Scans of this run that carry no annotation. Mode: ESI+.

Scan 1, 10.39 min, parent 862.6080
mz: [97.062, 115.076, 117.092, 157.121, 175.131, 177.120, 186.124, 215.162, 231.158, 233.174, 234.176, 235.162, 313.198, 351.251, 387.233, 389.251, 390.248, 429.274, 447.291, 503.319, 505.333, 506.331, 563.375, 621.422, 622.432, 678.448, 679.457, 735.507, 737.492, 738.503, 793.522, 794.525, 795.545, 796.546, 853.587, 855.599]
abundance: [19, 31, 100, 24, 50, 19, 32, 17, 15, 54, 25, 16, 32, 15, 21, 47, 23, 17, 88, 22, 38, 39, 35, 37, 25, 20, 35, 19, 84, 20, 16, 15, 32, 23, 26, 24]

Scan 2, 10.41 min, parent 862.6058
mz: [99.082, 115.075, 117.091, 157.119, 175.131, 177.120, 186.124, 190.899, 215.165, 233.174, 234.177, 255.155, 291.220, 302.229, 313.201, 329.194, 331.215, 372.241, 387.225, 389.248, 407.307, 447.292, 448.291, 503.315, 505.334, 563.374, 621.419, 677.445, 679.460, 680.466, 735.483, 737.498, 738.510, 795.538, 853.585, 859.070]
abundance: [17, 28, 42, 25, 92, 21, 100, 23, 25, 43, 23, 19, 41, 18, 27, 18, 28, 23, 22, 62, 20, 55, 21, 28, 56, 53, 48, 18, 39, 48, 20, 78, 23, 34, 30, 20]

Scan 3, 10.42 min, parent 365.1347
mz: [83.083, 95.089, 100.117, 107.054, 131.998, 141.094, 149.020, 150.022, 156.138, 157.108, 159.117, 166.154, 168.146, 169.049, 183.191, 184.175, 185.133, 195.117, 203.180, 205.195, 210.185, 229.156, 241.863, 245.219, 255.132, 256.254, 257.152, 269.231, 281.044, 319.274, 327.230, 338.073, 349.319, 350.331, 363.215, 365.133]
abundance: [37, 59, 53, 39, 32, 39, 48, 36, 36, 35, 32, 35, 39, 36, 33, 38, 33, 39, 37, 32, 37, 45, 38, 34, 38, 40, 39, 41, 33, 35, 81, 45, 92, 33, 57, 100]

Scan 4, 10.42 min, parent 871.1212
mz: [117.092, 157.105, 157.124, 164.006, 175.133, 186.122, 190.900, 197.114, 214.141, 215.146, 233.174, 250.716, 291.208, 331.216, 380.742, 384.696, 389.251, 390.245, 429.274, 447.286, 448.292, 473.148, 503.315, 505.333, 506.337, 563.374, 564.370, 621.420, 624.415, 679.457, 680.472, 737.504, 795.538, 853.574, 854.590, 867.201]
abundance: [28, 55, 39, 23, 50, 65, 23, 29, 22, 62, 41, 21, 23, 27, 21, 23, 36, 25, 25, 50, 41, 23, 46, 100, 32, 29, 28, 82, 23, 58, 29, 49, 37, 38, 37, 22]

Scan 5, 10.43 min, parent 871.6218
mz: [99.084, 115.076, 117.090, 157.104, 159.127, 164.016, 175.132, 186.124, 215.144, 219.031, 233.176, 244.162, 313.195, 349.257, 371.239, 389.247, 447.292, 448.295, 503.330, 505.333, 506.332, 525.344, 561.355, 563.376, 564.373, 619.401, 621.414, 679.459, 680.451, 681.479, 738.499, 739.520, 795.538, 796.549, 797.546, 854.625]
abundance: [29, 47, 83, 20, 21, 24, 38, 40, 23, 19, 51, 21, 21, 23, 27, 65, 100, 24, 21, 54, 23, 21, 26, 96, 43, 24, 50, 68, 27, 20, 22, 27, 46, 33, 20, 23]

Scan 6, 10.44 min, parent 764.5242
mz: [87.046, 99.080, 115.075, 117.089, 175.134, 186.122, 223.207, 233.171, 267.105, 319.271, 342.724, 343.216, 379.244, 380.247, 389.249, 409.266, 438.285, 447.288, 467.311, 468.309, 496.825, 505.341, 525.349, 525.859, 526.884, 554.550, 563.379, 583.891, 612.405, 621.415, 641.434, 679.449, 679.719, 680.455, 737.498, 764.522]
abundance: [17, 15, 17, 58, 28, 16, 15, 20, 23, 15, 26, 19, 15, 29, 20, 26, 63, 15, 32, 20, 17, 24, 51, 34, 19, 16, 22, 25, 23, 18, 17, 15, 15, 20, 20, 100]

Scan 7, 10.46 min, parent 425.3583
mz: [118.083, 118.967, 127.077, 128.924, 129.005, 132.007, 135.046, 143.118, 149.045, 153.024, 155.007, 157.016, 159.010, 172.995, 174.048, 175.003, 181.053, 185.986, 189.005, 190.135, 199.172, 225.088, 236.169, 245.132, 253.129, 256.092, 259.088, 278.116, 291.265, 298.196, 359.214, 379.381, 383.147, 410.064, 423.307, 425.357]
abundance: [10, 7, 8, 8, 8, 10, 8, 7, 9, 8, 7, 8, 7, 7, 7, 9, 15, 9, 12, 9, 9, 7, 7, 9, 7, 7, 8, 9, 7, 8, 12, 8, 7, 8, 8, 100]

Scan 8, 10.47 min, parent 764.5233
mz: [87.046, 117.092, 157.098, 186.123, 218.182, 225.175, 239.064, 261.110, 313.195, 369.137, 380.744, 409.263, 409.767, 410.270, 433.407, 437.187, 438.285, 438.317, 438.793, 467.309, 496.339, 523.495, 525.350, 526.364, 554.371, 583.900, 584.422, 604.412, 611.904, 613.408, 641.432, 642.435, 679.460, 705.941, 737.492, 764.519]
abundance: [13, 17, 20, 21, 11, 13, 11, 11, 16, 12, 12, 30, 16, 12, 11, 11, 16, 12, 17, 25, 32, 11, 14, 19, 13, 15, 11, 11, 11, 11, 15, 12, 23, 11, 27, 100]

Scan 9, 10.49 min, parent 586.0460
mz: [101.074, 125.991, 162.012, 163.109, 169.077, 217.023, 250.118, 251.077, 255.065, 257.158, 290.928, 297.123, 331.948, 333.995, 341.296, 352.764, 363.238, 372.141, 384.190, 389.252, 400.763, 409.255, 413.979, 419.338, 421.257, 438.782, 455.988, 475.991, 505.333, 518.007, 545.369, 554.370, 558.013, 559.017, 584.331, 586.047]
abundance: [10, 10, 10, 10, 11, 10, 13, 11, 10, 12, 11, 11, 13, 9, 11, 10, 10, 10, 13, 12, 11, 12, 16, 15, 15, 10, 15, 14, 11, 12, 13, 11, 100, 36, 16, 25]

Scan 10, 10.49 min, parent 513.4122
mz: [91.058, 169.132, 170.996, 180.083, 188.052, 199.091, 211.099, 218.076, 219.169, 237.114, 237.236, 251.087, 251.182, 255.793, 256.262, 257.271, 261.149, 273.143, 274.273, 277.218, 283.260, 284.266, 299.189, 311.291, 316.807, 336.801, 367.150, 387.266, 400.175, 431.254, 452.056, 468.925, 470.369, 511.276, 511.357, 513.410]
abundance: [7, 5, 6, 5, 5, 5, 5, 6, 5, 6, 6, 4, 5, 4, 15, 5, 4, 4, 4, 4, 15, 7, 6, 4, 5, 5, 5, 5, 5, 5, 5, 4, 5, 5, 5, 100]

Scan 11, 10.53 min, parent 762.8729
mz: [117.091, 157.120, 175.133, 186.123, 215.147, 233.170, 248.176, 299.870, 351.223, 353.231, 371.243, 380.239, 380.749, 409.263, 429.289, 438.288, 438.787, 439.309, 447.291, 467.310, 495.327, 496.834, 497.334, 505.333, 506.332, 524.328, 554.373, 563.376, 583.397, 612.907, 679.472, 680.453, 717.528, 737.499, 738.497, 749.019]
abundance: [53, 28, 46, 32, 42, 46, 25, 23, 33, 27, 31, 35, 24, 35, 27, 100, 34, 26, 39, 56, 33, 32, 25, 36, 26, 29, 61, 50, 28, 30, 23, 25, 25, 35, 27, 31]

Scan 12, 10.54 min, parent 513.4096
mz: [102.093, 116.988, 136.064, 151.080, 169.005, 178.997, 181.953, 187.012, 193.090, 210.918, 211.053, 228.232, 229.060, 237.892, 243.024, 245.126, 256.260, 261.130, 283.262, 284.267, 289.149, 297.239, 301.138, 312.298, 323.211, 327.235, 335.046, 336.803, 337.222, 341.124, 343.217, 345.200, 395.244, 511.428, 511.827, 513.413]
abundance: [9, 5, 5, 5, 4, 4, 5, 5, 4, 5, 5, 7, 5, 5, 5, 6, 15, 5, 11, 5, 5, 4, 5, 6, 4, 11, 5, 4, 5, 4, 9, 4, 5, 6, 5, 100]

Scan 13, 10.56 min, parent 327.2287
mz: [86.095, 88.078, 98.989, 109.102, 115.965, 117.964, 137.046, 140.995, 180.874, 182.111, 185.094, 192.874, 195.870, 200.895, 202.870, 203.884, 207.883, 210.886, 212.881, 215.887, 216.895, 217.141, 217.888, 224.037, 232.868, 233.900, 237.163, 238.876, 243.881, 256.885, 261.893, 274.123, 313.276, 325.181, 325.213, 327.229]
abundance: [5, 7, 7, 7, 6, 6, 6, 5, 5, 5, 5, 11, 6, 5, 5, 5, 5, 8, 5, 9, 9, 5, 11, 5, 7, 5, 5, 7, 10, 5, 9, 5, 5, 6, 16, 100]

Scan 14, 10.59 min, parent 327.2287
mz: [81.073, 97.064, 97.098, 105.072, 107.087, 115.962, 116.968, 135.974, 141.099, 143.094, 157.103, 163.152, 181.163, 186.187, 189.089, 192.868, 193.029, 205.883, 210.885, 215.002, 215.891, 221.873, 228.890, 230.867, 233.897, 243.890, 245.877, 256.888, 261.891, 264.885, 273.038, 282.134, 285.178, 325.183, 325.215, 327.229]
abundance: [9, 6, 5, 6, 7, 10, 5, 6, 8, 6, 6, 5, 6, 5, 6, 7, 5, 7, 8, 5, 9, 6, 7, 12, 7, 15, 18, 8, 15, 5, 5, 6, 5, 7, 19, 100]

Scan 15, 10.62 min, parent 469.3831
mz: [81.071, 132.988, 137.963, 157.031, 167.039, 169.052, 170.028, 173.079, 174.995, 189.032, 190.020, 191.024, 202.819, 205.135, 208.167, 215.156, 223.095, 224.108, 227.061, 256.111, 257.924, 279.241, 287.175, 291.222, 323.253, 329.167, 333.132, 343.212, 361.180, 397.242, 415.335, 449.137, 451.211, 466.539, 467.538, 469.384]
abundance: [7, 6, 5, 6, 6, 5, 7, 5, 5, 5, 7, 7, 7, 8, 5, 7, 7, 7, 7, 5, 6, 5, 9, 6, 5, 5, 5, 5, 5, 7, 5, 5, 6, 5, 5, 100]

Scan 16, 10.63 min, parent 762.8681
mz: [99.079, 157.103, 186.123, 187.007, 247.832, 250.855, 313.193, 331.209, 371.226, 380.244, 389.247, 408.261, 409.268, 409.765, 427.141, 429.277, 438.292, 447.288, 467.307, 467.801, 495.326, 505.328, 525.353, 554.368, 563.371, 574.890, 577.538, 583.397, 584.910, 603.408, 604.916, 641.433, 679.457, 680.475, 737.508, 759.244]
abundance: [49, 62, 70, 35, 36, 37, 45, 81, 44, 97, 32, 41, 83, 52, 37, 57, 71, 46, 87, 49, 33, 38, 100, 52, 60, 48, 32, 49, 32, 39, 34, 53, 58, 43, 72, 43]

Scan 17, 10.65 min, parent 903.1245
mz: [157.101, 157.120, 159.142, 173.113, 175.133, 177.117, 195.003, 215.142, 233.175, 235.168, 291.214, 302.205, 313.201, 331.209, 371.232, 387.235, 389.249, 446.284, 447.291, 505.339, 545.370, 561.362, 563.374, 564.377, 621.421, 679.463, 680.451, 736.485, 737.494, 738.510, 795.536, 796.534, 853.578, 900.624, 901.621, 903.122]
abundance: [4, 6, 4, 4, 13, 3, 6, 4, 9, 4, 4, 4, 5, 7, 7, 5, 14, 6, 8, 3, 4, 4, 8, 6, 9, 5, 5, 4, 9, 8, 4, 5, 11, 5, 5, 100]

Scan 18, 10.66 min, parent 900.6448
mz: [87.048, 99.081, 115.075, 117.092, 157.103, 157.125, 175.134, 186.123, 195.003, 233.175, 244.165, 273.188, 283.208, 291.221, 302.209, 313.197, 331.206, 371.241, 389.248, 447.289, 448.290, 505.336, 561.362, 563.377, 621.417, 622.418, 661.466, 677.439, 679.467, 737.496, 738.500, 793.528, 795.538, 797.551, 853.588, 854.585]
abundance: [31, 76, 41, 67, 40, 31, 87, 69, 30, 69, 60, 43, 24, 72, 32, 30, 36, 55, 65, 79, 26, 100, 27, 70, 59, 51, 27, 26, 81, 61, 27, 28, 27, 28, 28, 25]

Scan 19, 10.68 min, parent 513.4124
mz: [101.073, 134.045, 141.085, 146.915, 177.111, 184.201, 213.129, 228.231, 236.010, 253.123, 255.117, 256.264, 257.267, 268.857, 275.161, 283.260, 284.276, 284.812, 285.278, 327.223, 336.802, 341.111, 342.955, 353.239, 381.798, 401.027, 408.778, 434.100, 457.074, 458.401, 467.339, 469.378, 470.378, 511.329, 511.392, 513.413]
abundance: [7, 7, 6, 5, 5, 6, 6, 8, 5, 7, 7, 12, 7, 5, 7, 17, 6, 5, 6, 6, 5, 8, 6, 6, 5, 6, 6, 6, 5, 5, 6, 12, 8, 5, 7, 100]

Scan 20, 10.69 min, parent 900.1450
mz: [101.094, 115.077, 117.090, 118.095, 157.102, 157.123, 158.130, 175.132, 215.147, 273.191, 291.212, 293.208, 313.205, 331.208, 360.252, 387.244, 389.248, 390.259, 409.253, 418.296, 447.294, 448.290, 468.827, 505.335, 563.377, 564.381, 621.415, 677.438, 679.461, 680.461, 737.502, 738.503, 795.539, 796.545, 853.583, 854.586]
abundance: [32, 60, 71, 29, 53, 24, 24, 50, 47, 26, 28, 23, 34, 31, 30, 21, 50, 27, 29, 34, 100, 49, 21, 79, 48, 21, 65, 23, 37, 39, 52, 24, 57, 37, 44, 23]

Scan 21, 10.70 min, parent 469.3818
mz: [99.082, 106.904, 125.096, 132.998, 134.981, 150.975, 163.107, 163.973, 175.986, 179.010, 181.054, 187.005, 191.013, 195.050, 200.096, 241.071, 281.152, 287.172, 288.176, 301.114, 303.104, 304.258, 308.255, 316.794, 326.152, 327.230, 337.142, 339.180, 365.197, 375.228, 376.253, 390.182, 467.240, 467.365, 467.405, 469.383]
abundance: [7, 6, 6, 6, 6, 6, 6, 5, 6, 5, 11, 6, 6, 5, 6, 9, 5, 21, 7, 5, 6, 6, 7, 5, 6, 8, 6, 6, 5, 6, 7, 8, 8, 8, 13, 100]

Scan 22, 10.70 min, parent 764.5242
mz: [108.087, 117.089, 119.085, 157.122, 175.130, 186.120, 187.129, 209.143, 215.149, 233.170, 244.162, 380.237, 381.181, 389.248, 409.259, 409.768, 429.282, 437.266, 438.288, 447.294, 467.306, 467.803, 468.314, 496.325, 496.825, 497.326, 504.323, 505.324, 525.348, 525.852, 555.376, 641.942, 699.477, 737.508, 738.511, 764.524]
abundance: [10, 11, 8, 13, 14, 9, 9, 9, 12, 12, 8, 18, 9, 16, 22, 13, 11, 8, 17, 10, 26, 12, 8, 10, 19, 17, 15, 14, 28, 20, 14, 9, 8, 14, 12, 100]

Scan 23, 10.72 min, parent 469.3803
mz: [82.983, 99.045, 121.060, 149.011, 157.016, 163.109, 168.998, 169.034, 172.990, 174.992, 183.180, 185.014, 189.012, 195.067, 198.995, 199.024, 199.077, 217.036, 225.041, 226.014, 233.052, 236.924, 256.051, 257.956, 275.237, 287.176, 305.925, 313.150, 339.162, 339.191, 361.192, 412.996, 424.250, 432.209, 467.309, 469.382]
abundance: [4, 4, 4, 6, 4, 4, 4, 5, 5, 5, 5, 4, 8, 4, 5, 4, 6, 5, 9, 4, 5, 4, 5, 5, 5, 25, 5, 5, 7, 5, 4, 4, 4, 4, 4, 100]

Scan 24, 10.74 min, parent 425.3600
mz: [98.963, 114.973, 115.968, 116.971, 118.981, 140.997, 153.020, 154.968, 154.992, 158.997, 169.057, 170.997, 171.017, 174.990, 176.983, 184.984, 185.010, 186.981, 187.007, 187.026, 189.006, 190.998, 195.071, 197.010, 198.998, 199.029, 201.025, 213.041, 215.139, 227.056, 243.074, 339.182, 341.198, 342.192, 360.210, 425.360]
abundance: [12, 12, 20, 21, 12, 16, 15, 13, 13, 36, 13, 14, 18, 50, 12, 20, 17, 17, 18, 15, 26, 18, 18, 11, 11, 18, 12, 12, 12, 13, 12, 15, 26, 11, 13, 100]

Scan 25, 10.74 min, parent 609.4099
mz: [117.091, 133.087, 169.075, 171.097, 209.129, 232.115, 244.167, 245.061, 267.057, 273.206, 278.169, 295.242, 299.299, 321.241, 322.198, 327.226, 328.232, 332.235, 342.223, 365.150, 380.237, 389.256, 393.937, 408.268, 409.270, 409.789, 438.276, 467.303, 467.811, 505.335, 525.344, 554.373, 564.376, 565.552, 607.537, 609.411]
abundance: [24, 22, 19, 19, 26, 22, 21, 20, 20, 18, 26, 18, 29, 19, 21, 24, 22, 22, 21, 25, 20, 29, 20, 22, 40, 19, 20, 33, 18, 27, 18, 19, 26, 22, 19, 100]

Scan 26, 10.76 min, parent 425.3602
mz: [95.091, 114.095, 133.099, 156.980, 158.997, 160.991, 169.052, 170.997, 172.988, 173.013, 174.990, 175.080, 176.985, 177.011, 184.045, 185.009, 186.944, 186.983, 187.006, 189.006, 190.005, 191.006, 193.123, 195.044, 199.025, 210.030, 213.010, 219.022, 223.098, 239.058, 337.177, 341.202, 343.196, 361.201, 395.252, 425.358]
abundance: [9, 9, 9, 18, 24, 13, 11, 14, 10, 22, 22, 10, 21, 10, 9, 23, 9, 10, 13, 17, 9, 15, 9, 10, 13, 9, 15, 9, 11, 10, 13, 11, 15, 12, 10, 100]

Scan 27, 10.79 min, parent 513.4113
mz: [81.034, 117.069, 151.073, 160.996, 164.927, 183.121, 184.096, 195.142, 199.083, 212.271, 219.123, 223.166, 229.054, 233.131, 241.070, 241.901, 248.142, 251.091, 256.263, 257.267, 275.263, 283.261, 287.168, 288.175, 324.990, 343.229, 344.227, 347.124, 371.211, 382.805, 391.059, 425.184, 469.375, 470.388, 496.560, 513.412]
abundance: [6, 7, 6, 7, 15, 5, 6, 5, 7, 6, 6, 6, 6, 6, 6, 6, 6, 5, 20, 9, 7, 29, 6, 12, 5, 9, 6, 7, 5, 6, 6, 7, 17, 8, 6, 100]

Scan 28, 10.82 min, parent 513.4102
mz: [80.946, 106.978, 125.089, 157.061, 169.068, 173.100, 175.156, 201.164, 217.153, 222.976, 233.143, 256.262, 272.001, 273.114, 275.286, 283.263, 283.298, 287.171, 298.059, 312.285, 336.803, 343.025, 344.227, 356.069, 375.147, 404.262, 426.817, 427.030, 429.346, 443.152, 467.305, 469.376, 470.382, 476.203, 511.386, 513.415]
abundance: [8, 7, 6, 8, 8, 6, 7, 8, 8, 9, 9, 23, 8, 8, 9, 11, 8, 20, 7, 7, 7, 6, 9, 8, 10, 7, 7, 7, 7, 7, 9, 19, 15, 7, 8, 100]

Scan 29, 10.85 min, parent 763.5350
mz: [49.000, 117.091, 157.103, 186.130, 215.142, 233.175, 316.118, 351.222, 351.720, 380.248, 389.246, 438.286, 438.788, 445.282, 447.292, 457.087, 458.296, 467.813, 495.322, 505.336, 506.337, 516.353, 525.354, 525.843, 554.365, 563.379, 583.383, 621.415, 622.420, 625.538, 671.523, 679.461, 698.835, 717.527, 738.498, 763.530]
abundance: [27, 46, 31, 27, 27, 34, 28, 51, 28, 38, 44, 79, 60, 33, 27, 29, 46, 66, 27, 31, 31, 40, 31, 28, 48, 50, 38, 31, 37, 30, 88, 53, 29, 52, 29, 100]

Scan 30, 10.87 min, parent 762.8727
mz: [108.087, 109.104, 157.111, 158.116, 186.125, 187.127, 195.153, 209.014, 232.103, 233.173, 291.215, 313.193, 373.244, 380.245, 409.260, 425.008, 437.196, 438.288, 447.285, 467.811, 496.326, 496.837, 505.344, 506.339, 521.456, 525.353, 583.394, 621.420, 625.521, 632.974, 671.525, 709.083, 717.525, 718.524, 737.496, 761.196]
abundance: [43, 48, 47, 52, 45, 51, 45, 47, 52, 62, 75, 69, 45, 90, 72, 45, 50, 53, 96, 50, 92, 52, 74, 59, 44, 94, 56, 69, 47, 47, 81, 53, 86, 47, 100, 65]

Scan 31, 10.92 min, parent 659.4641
mz: [127.151, 133.088, 169.039, 174.019, 191.109, 205.101, 209.115, 211.150, 215.095, 227.004, 261.220, 291.232, 319.144, 322.205, 332.197, 337.354, 339.193, 343.220, 345.252, 347.153, 347.231, 373.227, 387.227, 401.226, 419.255, 421.062, 479.270, 489.260, 491.281, 492.268, 513.233, 525.340, 592.085, 657.422, 657.497, 659.465]
abundance: [2, 2, 2, 2, 2, 4, 2, 2, 2, 2, 2, 2, 2, 3, 3, 2, 2, 2, 2, 2, 2, 2, 2, 2, 8, 2, 2, 2, 4, 5, 2, 2, 2, 3, 2, 100]

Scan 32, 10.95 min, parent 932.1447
mz: [99.088, 115.076, 117.090, 158.108, 175.137, 186.124, 206.153, 233.175, 313.201, 322.233, 371.242, 372.230, 389.251, 445.077, 447.291, 505.336, 506.341, 555.108, 563.375, 619.402, 621.422, 622.423, 661.448, 677.459, 679.459, 680.462, 737.493, 738.494, 795.538, 796.551, 853.579, 864.547, 911.618, 912.495, 930.634, 932.145]
abundance: [3, 6, 10, 4, 6, 8, 4, 8, 10, 4, 4, 4, 5, 4, 6, 7, 5, 3, 7, 4, 4, 4, 4, 5, 4, 6, 5, 5, 10, 5, 6, 4, 4, 4, 7, 100]

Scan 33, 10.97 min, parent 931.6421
mz: [99.080, 117.088, 157.103, 157.124, 175.134, 177.116, 186.127, 187.151, 206.138, 215.141, 215.161, 244.164, 302.708, 311.189, 313.203, 389.253, 447.295, 469.409, 505.334, 561.362, 563.375, 564.382, 565.395, 603.402, 621.415, 679.461, 737.501, 794.524, 795.549, 796.560, 853.568, 854.584, 911.625, 923.546, 929.164, 931.641]
abundance: [4, 7, 4, 5, 11, 7, 9, 5, 4, 6, 4, 4, 4, 4, 7, 10, 11, 5, 14, 4, 15, 7, 4, 4, 6, 6, 10, 5, 11, 4, 7, 4, 5, 5, 4, 100]

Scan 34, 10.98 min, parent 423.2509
mz: [98.977, 107.864, 116.971, 118.968, 131.000, 140.925, 142.998, 155.040, 158.994, 167.034, 170.995, 173.009, 174.990, 176.987, 179.151, 181.055, 185.011, 187.025, 188.030, 189.007, 199.006, 199.027, 200.997, 201.021, 201.043, 210.921, 213.046, 227.057, 239.054, 247.094, 271.114, 335.155, 337.168, 341.197, 359.211, 377.258]
abundance: [31, 21, 21, 23, 34, 21, 31, 31, 49, 32, 22, 100, 50, 31, 21, 37, 48, 39, 21, 50, 27, 36, 25, 45, 33, 22, 38, 23, 22, 25, 23, 34, 36, 45, 45, 23]

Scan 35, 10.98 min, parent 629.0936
mz: [99.043, 117.092, 175.133, 261.140, 283.277, 313.016, 313.202, 322.194, 322.737, 327.231, 351.218, 355.147, 389.250, 400.259, 408.256, 409.261, 409.764, 438.284, 445.277, 446.269, 447.286, 467.300, 495.322, 496.324, 496.835, 506.352, 525.846, 546.369, 553.864, 574.390, 588.173, 621.429, 626.390, 629.092]
abundance: [7, 8, 12, 9, 7, 7, 7, 7, 7, 8, 12, 7, 11, 7, 8, 13, 7, 7, 7, 9, 12, 10, 7, 11, 7, 10, 9, 9, 7, 7, 8, 8, 8, 100]

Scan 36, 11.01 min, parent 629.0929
mz: [99.080, 143.085, 157.123, 166.126, 183.151, 217.141, 232.116, 236.166, 265.144, 266.181, 293.208, 327.225, 329.684, 343.223, 351.238, 371.236, 380.249, 382.918, 389.250, 409.270, 409.770, 438.294, 447.295, 449.302, 458.321, 462.103, 467.308, 495.312, 496.331, 516.367, 563.378, 590.393, 603.414, 621.430, 627.499, 629.093]
abundance: [8, 8, 9, 8, 8, 9, 17, 10, 8, 8, 8, 15, 8, 10, 8, 9, 21, 8, 15, 8, 8, 13, 24, 8, 8, 9, 16, 8, 10, 8, 12, 8, 9, 14, 8, 100]

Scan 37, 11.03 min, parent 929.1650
mz: [97.068, 100.082, 117.091, 118.091, 157.103, 159.138, 175.132, 186.124, 197.122, 215.150, 233.178, 244.132, 255.151, 264.184, 273.183, 302.207, 331.209, 332.005, 389.254, 447.291, 448.097, 448.292, 503.315, 505.343, 506.345, 563.373, 564.374, 621.419, 679.452, 737.509, 795.549, 796.556, 797.546, 851.577, 854.607, 911.622]
abundance: [27, 26, 100, 35, 45, 47, 58, 46, 25, 28, 37, 25, 31, 33, 35, 48, 25, 26, 51, 86, 25, 40, 36, 82, 26, 37, 26, 36, 56, 40, 77, 25, 24, 24, 34, 32]

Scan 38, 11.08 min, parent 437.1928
mz: [116.975, 132.101, 143.000, 148.977, 155.005, 162.988, 172.035, 172.988, 173.006, 175.006, 176.987, 181.062, 199.004, 201.042, 202.995, 209.049, 209.089, 211.135, 221.110, 226.945, 229.154, 232.073, 245.083, 260.036, 267.051, 290.189, 313.160, 315.155, 321.246, 331.168, 337.157, 393.212, 393.309, 426.986, 435.159, 437.193]
abundance: [11, 14, 10, 9, 9, 9, 9, 9, 9, 10, 19, 9, 9, 11, 10, 10, 15, 9, 9, 12, 12, 14, 10, 10, 9, 9, 12, 13, 13, 12, 10, 10, 9, 11, 9, 100]

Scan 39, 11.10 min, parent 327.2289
mz: [76.934, 95.087, 115.965, 116.972, 117.958, 131.003, 131.088, 171.084, 176.994, 189.008, 192.874, 194.872, 210.885, 212.883, 215.891, 220.867, 227.112, 228.894, 230.868, 230.893, 233.900, 235.898, 238.881, 240.871, 243.883, 256.264, 259.133, 261.031, 261.893, 262.901, 263.053, 270.058, 281.902, 325.213, 325.313, 327.229]
abundance: [5, 4, 8, 7, 6, 4, 6, 4, 4, 4, 11, 4, 10, 4, 22, 12, 5, 4, 9, 4, 8, 6, 16, 8, 6, 5, 5, 5, 7, 4, 4, 4, 4, 15, 5, 100]

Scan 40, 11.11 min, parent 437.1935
mz: [116.974, 117.962, 145.020, 149.023, 160.994, 171.048, 172.990, 180.076, 181.013, 185.012, 185.039, 187.006, 187.027, 190.997, 192.141, 205.019, 209.089, 214.253, 215.148, 223.865, 229.160, 231.066, 244.148, 257.113, 267.111, 304.127, 311.148, 342.220, 353.157, 375.332, 393.121, 393.232, 395.201, 435.219, 435.334, 437.196]
abundance: [11, 19, 17, 16, 10, 11, 9, 10, 10, 12, 9, 22, 9, 14, 12, 10, 12, 10, 10, 9, 12, 11, 9, 11, 14, 10, 10, 13, 14, 10, 9, 12, 10, 11, 21, 100]

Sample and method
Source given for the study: environmental samples
Mass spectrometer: maXis
Preparation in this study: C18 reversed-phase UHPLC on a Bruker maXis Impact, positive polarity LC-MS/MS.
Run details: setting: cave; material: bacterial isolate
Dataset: Cave Bacteria Metabolic Profiling
Keywords: Cave Bacteria
